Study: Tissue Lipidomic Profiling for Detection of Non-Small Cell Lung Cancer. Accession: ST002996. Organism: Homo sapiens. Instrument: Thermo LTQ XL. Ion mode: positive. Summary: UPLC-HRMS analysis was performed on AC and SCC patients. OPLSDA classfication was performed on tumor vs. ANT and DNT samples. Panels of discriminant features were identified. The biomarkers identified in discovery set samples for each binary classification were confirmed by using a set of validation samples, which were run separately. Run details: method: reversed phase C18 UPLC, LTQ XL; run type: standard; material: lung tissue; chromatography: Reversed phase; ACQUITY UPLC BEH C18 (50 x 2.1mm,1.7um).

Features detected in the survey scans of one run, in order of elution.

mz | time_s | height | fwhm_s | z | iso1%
141.1010 | 320 | 1.6e3 | 75 | - | -
171.9901 | 320 | 1.3e3 | 17 | - | -
120.0439 | 322 | 5.5e3 | 15 | - | -
388.3899 | 322 | 2.0e3 | 77 | - | -
118.1214 | 322 | 1.9e3 | 70 | - | -
231.1148 | 322 | 1.7e3 | 80 | - | -
268.0766 | 322 | 1.6e3 | 48 | - | -
199.2807 | 322 | 1.4e3 | 36 | - | -
203.2216 | 322 | 1.4e3 | 31 | - | -
324.2187 | 325 | 4.5e3 | 80 | - | -
186.0444 | 325 | 4.5e3 | 63 | - | -
167.0134 | 325 | 3.0e3 | 70 | - | -
466.2223 | 325 | 2.1e3 | 34 | - | -
121.1254 | 325 | 1.9e3 | 43 | - | -
132.1369 | 325 | 1.5e3 | 17 | - | -
53.5386 | 325 | 1.3e3 | 72 | - | -
138.0903 | 325 | 1.2e3 | 56 | - | -
392.2887 | 327 | 6.1e3 | 31 | - | -
432.2397 | 327 | 1.8e3 | 19 | - | -
166.0868 | 327 | 1.6e3 | 24 | - | -
60.4430 | 327 | 1.3e3 | 53 | - | -
289.2252 | 330 | 2.0e3 | 108 | - | -
205.0866 | 330 | 1.9e3 | 22 | - | -
1229.9857 | 330 | 1.8e3 | 19 | - | -
196.1246 | 330 | 1.7e3 | 65 | - | -
356.3174 | 330 | 1.6e3 | 17 | - | -
190.1230 | 330 | 1.4e3 | 48 | - | -
79.0215 | 330 | 1.4e3 | 27 | - | -
431.4126 | 332 | 1.8e3 | 27 | - | -
284.2926 | 332 | 1.4e3 | 48 | - | -
252.1429 | 332 | 9.1e2 | 27 | - | -
197.3796 | 334 | 7.1e3 | 39 | - | -
199.2927 | 334 | 5.2e3 | 29 | - | -
429.7873 | 334 | 3.0e3 | 19 | - | -
618.8926 | 334 | 2.1e3 | 17 | - | -
413.2668 | 334 | 1.9e3 | 51 | - | -
164.1438 | 334 | 1.8e3 | 108 | - | -
315.7641 | 334 | 1.7e3 | 17 | - | -
339.3461 | 334 | 1.6e3 | 22 | - | -
339.3344 | 334 | 1.5e3 | 22 | - | -
241.7569 | 334 | 1.5e3 | 17 | - | -
727.5384 | 337 | 4.5e3 | 14 | - | -
374.3466 | 337 | 2.4e3 | 17 | - | -
325.2203 | 337 | 2.0e3 | 19 | - | -
95.0592 | 337 | 1.7e3 | 41 | - | -
275.2750 | 337 | 1.7e3 | 24 | - | -
146.1165 | 337 | 1.6e3 | 22 | - | -
240.1810 | 337 | 1.4e3 | 22 | - | -
229.1974 | 337 | 1.3e3 | 22 | - | -
282.9272 | 337 | 1.2e3 | 46 | - | -
306.2406 | 337 | 1.1e3 | 10 | - | -
97.0386 | 339 | 2.4e3 | 46 | - | -
102.1309 | 339 | 1.5e3 | 41 | - | -
371.3245 | 339 | 1.5e3 | 65 | - | -
213.1512 | 339 | 1.5e3 | 29 | - | -
111.0542 | 339 | 1.2e3 | 19 | - | -
181.1321 | 339 | 1.2e3 | 39 | - | -
148.0767 | 339 | 1.2e3 | 27 | - | -
191.0187 | 342 | 1.6e3 | 27 | - | -
360.3609 | 342 | 1.2e3 | 14 | - | -
138.0561 | 342 | 1.1e3 | 10 | - | -
86.0589 | 344 | 2.0e3 | 51 | - | -
234.1325 | 344 | 1.8e3 | 41 | - | -
139.0575 | 347 | 3.4e3 | 27 | - | -
102.0886 | 347 | 2.5e3 | 19 | - | -
84.0801 | 349 | 6.1e3 | 34 | - | -
172.1334 | 349 | 2.3e3 | 22 | - | -
178.1576 | 349 | 1.7e3 | 63 | - | -
113.0696 | 349 | 1.6e3 | 22 | - | -
143.1530 | 349 | 1.6e3 | 24 | - | -
281.3203 | 349 | 1.1e3 | 17 | - | -
61.0387 | 351 | 6.3e3 | 53 | - | -
199.2942 | 351 | 4.0e3 | 22 | - | -
146.0800 | 351 | 3.4e3 | 53 | - | -
437.3471 | 351 | 2.8e3 | 58 | - | -
370.2927 | 351 | 2.3e3 | 84 | - | -
172.1510 | 351 | 2.2e3 | 43 | - | -
161.1060 | 351 | 1.7e3 | 41 | - | -
179.0901 | 351 | 1.6e3 | 29 | - | -
197.3001 | 351 | 1.6e3 | 58 | - | -
152.0989 | 351 | 1.4e3 | 22 | - | -
159.1114 | 351 | 1.4e3 | 12 | - | -
204.1219 | 351 | 1.1e3 | 29 | - | -
113.1062 | 354 | 1.1e4 | 36 | - | -
130.0851 | 354 | 8.8e3 | 92 | - | -
584.5555 | 354 | 3.8e3 | 14 | - | -
177.0341 | 354 | 3.6e3 | 60 | - | -
338.3309 | 354 | 2.3e3 | 39 | - | -
218.2100 | 354 | 2.0e3 | 48 | - | -
283.4443 | 354 | 1.3e3 | 14 | - | -
429.7776 | 356 | 2.6e3 | 31 | - | -
135.0017 | 356 | 2.3e3 | 27 | - | -
274.2749 | 359 | 5.2e3 | 19 | - | -
216.1588 | 359 | 3.9e3 | 27 | - | -
163.1225 | 359 | 3.0e3 | 24 | - | -
177.1008 | 359 | 2.2e3 | 116 | - | -
136.0748 | 359 | 2.0e3 | 17 | - | -
84.0786 | 361 | 6.3e3 | 12 | - | -
176.1055 | 361 | 2.7e3 | 116 | - | -
191.0103 | 361 | 1.3e3 | 38 | - | -
221.0583 | 361 | 1.2e3 | 14 | - | -
146.1643 | 363 | 3.7e3 | 24 | - | -
97.0749 | 363 | 2.2e3 | 108 | - | -
524.6366 | 363 | 1.4e3 | 10 | - | -
350.2637 | 363 | 1.4e3 | 17 | - | -
158.0546 | 363 | 1.3e3 | 22 | - | -
199.3014 | 363 | 1.1e3 | 24 | - | -
125.0698 | 366 | 2.8e3 | 31 | - | -
966.9888 | 366 | 2.7e3 | 29 | - | -
109.0748 | 366 | 2.4e3 | 94 | - | -
203.2214 | 366 | 2.3e3 | 31 | - | -
618.8741 | 366 | 1.8e3 | 29 | - | -
98.0589 | 366 | 1.7e3 | 19 | - | -
306.2405 | 366 | 1.5e3 | 80 | - | -
53.5359 | 366 | 1.4e3 | 36 | - | -
177.0059 | 366 | 1.3e3 | 41 | - | -
85.0578 | 368 | 3.1e3 | 12 | - | -
460.2647 | 368 | 2.3e3 | 41 | - | -
197.3813 | 371 | 7.0e3 | 10 | - | -
388.3905 | 371 | 2.5e3 | 41 | - | -
159.1116 | 371 | 2.4e3 | 55 | - | -
429.4120 | 371 | 2.1e3 | 14 | - | -
1229.9782 | 371 | 1.7e3 | 17 | - | -
179.0903 | 371 | 1.2e3 | 43 | - | -
283.6384 | 371 | 1.1e3 | 12 | - | -
72.0798 | 373 | 6.4e3 | 75 | - | -
429.7705 | 373 | 3.1e3 | 46 | - | -
236.1113 | 373 | 2.3e3 | 87 | - | -
205.0732 | 373 | 2.1e3 | 92 | - | -
241.7480 | 373 | 1.9e3 | 46 | - | -
60.4370 | 373 | 1.2e3 | 36 | - | -
384.3334 | 375 | 3.0e3 | 82 | - | -
95.0593 | 375 | 2.0e3 | 41 | - | -
218.1393 | 375 | 1.7e3 | 70 | - | -
226.9498 | 375 | 1.5e3 | 22 | - | -
174.1110 | 375 | 1.4e3 | 14 | - | -
202.1428 | 378 | 1.4e3 | 22 | - | -
197.3025 | 378 | 1.3e3 | 38 | - | -
115.1218 | 380 | 3.7e3 | 31 | - | -
195.1235 | 380 | 3.6e3 | 24 | - | -
167.0133 | 380 | 2.7e3 | 36 | - | -
128.0699 | 380 | 2.2e3 | 17 | - | -
80.0236 | 380 | 2.2e3 | 43 | - | -
667.3649 | 380 | 2.0e3 | 10 | - | -
163.1226 | 380 | 1.9e3 | 17 | - | -
130.0863 | 380 | 1.8e3 | 14 | - | -
234.1319 | 380 | 1.6e3 | 26 | - | -
708.2630 | 380 | 1.5e3 | 14 | - | -
197.1286 | 383 | 2.7e3 | 26 | - | -
188.1265 | 383 | 2.2e3 | 118 | - | -
383.3985 | 383 | 2.1e3 | 75 | - | -
145.0956 | 383 | 1.6e3 | 26 | - | -
186.1474 | 383 | 1.5e3 | 65 | - | -
116.0806 | 383 | 1.2e3 | 22 | - | -
199.2898 | 385 | 4.8e3 | 41 | - | -
273.4881 | 385 | 4.7e3 | 58 | - | -
170.0657 | 385 | 3.0e3 | 12 | - | -
618.8660 | 385 | 2.1e3 | 12 | - | -
96.0795 | 385 | 1.8e3 | 53 | - | -
190.1229 | 385 | 1.3e3 | 27 | - | -
68.7647 | 385 | 1.3e3 | 55 | - | -
524.6370 | 385 | 1.2e3 | 31 | - | -
118.1214 | 387 | 1.6e3 | 48 | - | -
272.2199 | 387 | 1.3e3 | 36 | - | -
136.0746 | 390 | 2.0e3 | 75 | - | -
88.5745 | 390 | 1.6e3 | 113 | - | -
98.0589 | 390 | 1.5e3 | 19 | - | -
84.0807 | 392 | 8.9e3 | 22 | - | -
328.2863 | 392 | 7.0e3 | 75 | - | -
547.3931 | 392 | 3.3e3 | 17 | - | -
429.3911 | 392 | 2.9e3 | 63 | - | -
138.0561 | 392 | 2.4e3 | 26 | - | -
138.0516 | 392 | 2.1e3 | 55 | - | -
172.1512 | 392 | 1.9e3 | 77 | - | -
132.0020 | 392 | 1.7e3 | 58 | - | -
328.2609 | 392 | 1.5e3 | 22 | - | -
238.0484 | 392 | 1.4e3 | 22 | - | -
251.1416 | 392 | 1.1e3 | 22 | - | -
54.0732 | 392 | 9.6e2 | 19 | - | -
177.0340 | 395 | 2.3e3 | 46 | - | -
358.3691 | 395 | 2.3e3 | 27 | - | -
97.0385 | 395 | 2.0e3 | 92 | - | -
137.0460 | 395 | 1.3e3 | 27 | - | -
283.4443 | 395 | 1.2e3 | 19 | - | -
412.3759 | 395 | 1.2e3 | 51 | - | -
171.9904 | 395 | 1.2e3 | 36 | - | -
205.0862 | 397 | 3.9e3 | 22 | - | -
457.4389 | 397 | 2.2e3 | 58 | - | -
158.9639 | 397 | 2.1e3 | 22 | - | -
144.1014 | 397 | 1.9e3 | 14 | - | -
119.0885 | 397 | 1.6e3 | 31 | - | -
237.0920 | 400 | 4.2e3 | 22 | - | -
524.5352 | 400 | 2.4e3 | 14 | - | -
196.1178 | 400 | 2.1e3 | 22 | - | -
302.3029 | 400 | 2.0e3 | 99 | - | -
146.1645 | 400 | 1.9e3 | 17 | - | -
197.2977 | 400 | 1.5e3 | 22 | - | -
120.0437 | 402 | 8.1e3 | 15 | - | -
1142.2617 | 402 | 1.2e3 | 24 | - | -
212.1502 | 404 | 3.9e3 | 36 | - | -
332.1499 | 404 | 1.7e3 | 27 | - | -
197.4592 | 404 | 1.4e3 | 22 | - | -
384.3537 | 407 | 4.7e3 | 22 | - | -
170.0647 | 407 | 3.1e3 | 84 | - | -
168.1239 | 407 | 2.3e3 | 15 | - | -
88.5741 | 407 | 1.3e3 | 19 | - | -
282.9270 | 407 | 1.2e3 | 43 | - | -
350.2636 | 409 | 2.1e3 | 29 | - | -
125.1061 | 409 | 1.1e3 | 19 | - | -
122.0799 | 412 | 1.2e4 | 14 | - | -
288.9201 | 412 | 2.0e3 | 31 | - | -
218.2099 | 412 | 1.6e3 | 68 | - | -
393.2895 | 412 | 1.2e3 | 31 | - | -
252.1421 | 412 | 1.2e3 | 29 | - | -
246.2410 | 412 | 1.2e3 | 27 | - | -
191.0129 | 412 | 1.2e3 | 22 | - | -
283.3471 | 412 | 8.9e2 | 17 | - | -
96.0466 | 414 | 4.0e3 | 17 | - | -
112.0493 | 414 | 2.8e3 | 106 | - | -
109.0748 | 414 | 2.1e3 | 128 | - | -
480.5450 | 416 | 4.2e3 | 12 | - | -
330.3373 | 416 | 2.4e3 | 17 | - | -
200.1631 | 416 | 1.3e3 | 29 | - | -
199.2422 | 416 | 9.3e2 | 24 | - | -
520.4301 | 419 | 1.9e3 | 17 | - | -
320.9682 | 419 | 1.4e3 | 22 | - | -
131.1168 | 419 | 1.3e3 | 34 | - | -
282.1218 | 419 | 1.2e3 | 31 | - | -
197.3759 | 421 | 7.4e3 | 41 | - | -
797.1785 | 421 | 3.2e3 | 17 | - | -
429.7742 | 421 | 3.0e3 | 19 | - | -
618.8733 | 421 | 2.4e3 | 19 | - | -
241.7500 | 421 | 1.7e3 | 43 | - | -
254.1582 | 421 | 1.6e3 | 58 | - | -
284.1692 | 421 | 1.2e3 | 43 | - | -
197.3795 | 424 | 5.8e3 | 17 | - | -
144.9815 | 424 | 5.0e3 | 19 | - | -
178.1230 | 424 | 2.4e3 | 145 | - | -
338.3310 | 424 | 1.9e3 | 86 | - | -
268.1021 | 424 | 1.4e3 | 24 | - | -
53.5368 | 424 | 1.3e3 | 46 | - | -
144.1013 | 426 | 3.4e3 | 22 | - | -
139.1217 | 426 | 2.5e3 | 36 | - | -
161.1060 | 426 | 2.2e3 | 53 | - | -
182.9839 | 426 | 1.5e3 | 22 | - | -
432.3842 | 426 | 1.4e3 | 12 | - | -
158.0955 | 426 | 1.3e3 | 24 | - | -
102.1309 | 426 | 1.2e3 | 27 | - | -
96.0466 | 428 | 5.6e3 | 19 | - | -
324.2190 | 428 | 5.1e3 | 24 | - | -
167.0133 | 428 | 3.2e3 | 48 | - | -
508.5412 | 428 | 2.9e3 | 12 | - | -
231.1145 | 428 | 1.4e3 | 22 | - | -
251.1417 | 428 | 1.3e3 | 36 | - | -
54.0456 | 428 | 1.1e3 | 10 | - | -
81.0160 | 431 | 3.7e3 | 70 | - | -
315.7587 | 431 | 1.4e3 | 12 | - | -
524.6389 | 431 | 1.1e3 | 17 | - | -
1142.2705 | 431 | 1.1e3 | 14 | - | -
96.0796 | 433 | 2.4e3 | 43 | - | -
190.1231 | 433 | 1.6e3 | 51 | - | -
374.3473 | 433 | 1.6e3 | 12 | - | -
244.1913 | 433 | 1.5e3 | 34 | - | -
383.4003 | 433 | 1.5e3 | 29 | - | -
53.5371 | 433 | 1.3e3 | 31 | - | -
64.0162 | 433 | 1.2e3 | 14 | - | -
182.1641 | 433 | 9.9e2 | 24 | - | -
199.2869 | 436 | 2.4e3 | 39 | - | -
158.9640 | 436 | 2.1e3 | 27 | - | -
157.1322 | 436 | 2.0e3 | 82 | - | -
272.2200 | 436 | 1.4e3 | 22 | - | -
350.2630 | 436 | 1.4e3 | 27 | - | -
99.0906 | 436 | 1.2e3 | 12 | - | -
167.1170 | 436 | 1.0e3 | 19 | - | -
174.1109 | 436 | 9.4e2 | 17 | - | -
407.3291 | 438 | 2.0e3 | 53 | - | -
88.5769 | 438 | 1.5e3 | 41 | - | -
360.3603 | 438 | 1.4e3 | 56 | - | -
111.0542 | 438 | 1.4e3 | 17 | - | -
283.3475 | 438 | 8.1e2 | 14 | - | -
384.3348 | 441 | 3.2e3 | 111 | - | -
197.2997 | 441 | 1.3e3 | 17 | - | -
143.1166 | 443 | 2.3e3 | 108 | - | -
158.0803 | 443 | 1.6e3 | 19 | - | -
125.1062 | 443 | 1.5e3 | 29 | - | -
460.2708 | 443 | 1.4e3 | 22 | - | -
407.3333 | 443 | 1.1e3 | 27 | - | -
314.2666 | 443 | 1.0e3 | 19 | - | -
196.1244 | 445 | 1.9e3 | 104 | - | -
288.9198 | 445 | 1.7e3 | 36 | - | -
197.2955 | 445 | 1.4e3 | 39 | - | -
197.4566 | 445 | 1.4e3 | 36 | - | -
136.0619 | 445 | 1.3e3 | 22 | - | -
269.2089 | 445 | 9.0e2 | 19 | - | -
141.1543 | 448 | 2.6e3 | 29 | - | -
967.0058 | 448 | 2.5e3 | 10 | - | -
181.1324 | 448 | 1.7e3 | 24 | - | -
187.1063 | 448 | 1.2e3 | 46 | - | -
281.3203 | 448 | 1.1e3 | 17 | - | -
122.0952 | 450 | 3.0e3 | 60 | - | -
86.0589 | 450 | 2.4e3 | 29 | - | -
163.1230 | 450 | 1.9e3 | 24 | - | -
117.1010 | 450 | 1.3e3 | 24 | - | -
62.0590 | 450 | 9.6e2 | 34 | - | -
197.3816 | 453 | 7.0e3 | 14 | - | -
228.1959 | 453 | 3.0e3 | 10 | - | -
104.1058 | 453 | 2.5e3 | 65 | - | -
110.0590 | 453 | 2.5e3 | 17 | - | -
383.3959 | 453 | 1.6e3 | 31 | - | -
124.0952 | 453 | 1.3e3 | 36 | - | -
83.0735 | 453 | 1.2e3 | 14 | - | -
121.1194 | 455 | 4.8e3 | 17 | - | -
199.2973 | 455 | 4.3e3 | 19 | - | -
329.2898 | 455 | 2.2e3 | 19 | - | -
138.0561 | 455 | 1.9e3 | 22 | - | -
174.1113 | 455 | 1.3e3 | 19 | - | -
132.0644 | 455 | 1.2e3 | 29 | - | -
144.9821 | 457 | 3.1e3 | 19 | - | -
401.3703 | 457 | 2.3e3 | 24 | - | -
88.5750 | 457 | 1.5e3 | 84 | - | -
125.9850 | 460 | 5.6e3 | 17 | - | -
172.1510 | 460 | 2.4e3 | 57 | - | -
146.1162 | 460 | 1.8e3 | 39 | - | -
431.4127 | 460 | 1.8e3 | 48 | - | -
427.3861 | 460 | 1.7e3 | 106 | - | -
279.1519 | 460 | 1.5e3 | 19 | - | -
60.4397 | 460 | 1.2e3 | 12 | - | -
618.8995 | 462 | 2.2e3 | 10 | - | -
95.0592 | 462 | 1.3e3 | 24 | - | -
132.0019 | 462 | 1.3e3 | 34 | - | -
436.3438 | 465 | 7.8e3 | 12 | 1 | 32
158.9627 | 465 | 6.1e3 | 26 | - | -
96.0467 | 465 | 5.4e3 | 31 | - | -
146.1640 | 465 | 3.9e3 | 12 | - | -
429.7931 | 465 | 3.4e3 | 10 | - | -
144.1014 | 465 | 2.9e3 | 41 | - | -
102.0885 | 465 | 2.6e3 | 19 | - | -
195.1237 | 465 | 2.3e3 | 12 | - | -
967.0295 | 465 | 2.3e3 | 10 | - | -
358.3696 | 465 | 2.1e3 | 43 | - | -
139.0491 | 465 | 1.9e3 | 12 | - | -
315.7674 | 465 | 1.7e3 | 10 | - | -
53.5392 | 465 | 1.6e3 | 22 | - | -
218.2096 | 465 | 1.5e3 | 17 | - | -
115.0849 | 465 | 1.5e3 | 31 | - | -
284.2929 | 465 | 1.5e3 | 41 | - | -
169.1252 | 465 | 1.5e3 | 22 | - | -
384.3533 | 467 | 3.6e3 | 17 | - | -
143.1530 | 467 | 1.4e3 | 22 | - | -
138.0901 | 467 | 1.4e3 | 43 | - | -
130.1214 | 467 | 1.3e3 | 14 | - | -
100.1121 | 467 | 1.2e3 | 24 | - | -
212.1496 | 470 | 4.5e3 | 10 | - | -
118.1212 | 470 | 1.7e3 | 31 | - | -
98.0589 | 470 | 1.7e3 | 39 | - | -
255.1942 | 470 | 1.4e3 | 46 | - | -
231.1144 | 470 | 1.4e3 | 34 | - | -
115.1217 | 472 | 4.8e3 | 22 | - | -
356.3132 | 472 | 2.9e3 | 50 | - | -
141.1546 | 472 | 2.3e3 | 82 | - | -
149.0220 | 472 | 2.2e3 | 31 | - | -
401.3736 | 472 | 2.0e3 | 19 | - | -
283.9304 | 472 | 1.2e3 | 21 | - | -
199.2902 | 474 | 5.7e3 | 22 | - | -
429.4144 | 474 | 3.1e3 | 33 | - | -
772.7109 | 474 | 3.0e3 | 19 | - | -
125.0697 | 474 | 2.4e3 | 106 | - | -
241.7680 | 474 | 2.3e3 | 12 | - | -
143.0802 | 474 | 2.3e3 | 26 | - | -
191.0278 | 474 | 1.9e3 | 21 | - | -
53.5421 | 474 | 1.6e3 | 57 | - | -
60.4427 | 474 | 1.5e3 | 38 | - | -
104.1058 | 474 | 1.3e3 | 31 | - | -
497.5701 | 477 | 4.7e3 | 19 | - | -
429.8059 | 477 | 3.4e3 | 12 | - | -
123.6421 | 477 | 3.3e3 | 17 | - | -
967.0581 | 477 | 3.1e3 | 12 | - | -
70.9344 | 477 | 2.9e3 | 62 | - | -
388.3910 | 477 | 2.8e3 | 53 | - | -
164.1440 | 477 | 2.6e3 | 43 | - | -
160.0961 | 477 | 2.1e3 | 17 | - | -
315.7768 | 477 | 2.0e3 | 12 | - | -
136.0745 | 477 | 1.4e3 | 26 | - | -
709.5183 | 477 | 1.4e3 | 19 | - | -
494.5826 | 479 | 1.2e4 | 21 | 1 | 52
197.3798 | 479 | 9.6e3 | 21 | - | -
494.5365 | 479 | 6.4e3 | 17 | - | -
495.5475 | 479 | 5.0e3 | 14 | - | -
494.6012 | 479 | 3.3e3 | 12 | - | -
199.2984 | 479 | 2.4e3 | 45 | - | -
494.4920 | 479 | 2.4e3 | 9 | - | -
88.5750 | 479 | 2.2e3 | 33 | - | -
197.4591 | 479 | 1.9e3 | 21 | - | -
371.3244 | 479 | 1.6e3 | 12 | - | -
197.3769 | 481 | 8.8e3 | 106 | - | -
199.2927 | 481 | 5.2e3 | 31 | - | -
320.9682 | 481 | 1.5e3 | 38 | - | -
105.0412 | 484 | 3.9e3 | 29 | - | -
116.1057 | 484 | 3.1e3 | 26 | - | -
133.1040 | 484 | 2.3e3 | 161 | - | -
